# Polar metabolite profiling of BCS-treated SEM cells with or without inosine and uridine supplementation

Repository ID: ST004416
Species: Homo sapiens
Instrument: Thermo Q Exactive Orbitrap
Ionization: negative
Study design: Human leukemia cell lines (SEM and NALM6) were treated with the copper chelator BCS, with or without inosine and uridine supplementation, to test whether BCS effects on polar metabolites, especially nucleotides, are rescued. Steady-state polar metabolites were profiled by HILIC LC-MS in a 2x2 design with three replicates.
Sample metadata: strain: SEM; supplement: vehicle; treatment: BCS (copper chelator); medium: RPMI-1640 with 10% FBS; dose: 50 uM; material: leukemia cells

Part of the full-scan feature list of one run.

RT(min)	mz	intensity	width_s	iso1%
9.93	410.102	7.4e4	13	-
9.93	319.047	6.6e4	14	-
9.95	289.033	5.8e5	15	-
9.95	326.974	1.5e5	13	-
9.95	115.042	1.1e5	22	-
9.95	426.982	8.1e4	7	-
9.97	303.036	6.6e5	26	-
9.97	480.982	1.9e5	13	-
9.97	151.995	1.4e5	9	-
9.97	175.088	9.9e4	16	-
9.99	249.062	3.7e5	12	-
9.99	200.987	1.6e5	27	-
9.99	171.998	1.4e5	10	-
10.01	217.036	7.7e5	17	-
10.01	459.000	5.7e5	16	-
10.01	273.025	3.8e5	21	-
10.01	422.798	2.9e5	9	-
10.01	95.980	2.9e5	48	-
10.01	310.988	2.8e5	20	-
10.01	257.030	1.9e5	14	-
10.01	114.021	1.3e5	38	-
10.03	135.023	9.1e5	17	-
10.03	112.989	9.0e5	8	-
10.03	426.031	8.2e5	13	-
10.03	152.990	7.5e5	16	-
10.03	602.987	5.0e5	14	-
10.03	282.020	2.5e5	21	-
10.03	497.055	2.4e5	13	-
10.03	175.036	2.1e5	34	-
10.03	74.025	1.9e5	24	-
10.03	171.031	1.6e5	26	-
10.03	511.074	1.6e5	35	-
10.03	91.022	1.1e5	36	-
10.05	228.997	1.3e6	51	11
10.05	452.992	4.0e5	14	-
10.05	332.062	2.1e5	10	-
10.05	531.084	2.1e5	7	-
10.05	242.013	1.3e5	55	-
10.07	72.993	9.9e5	8	-
10.07	279.052	9.8e5	51	-
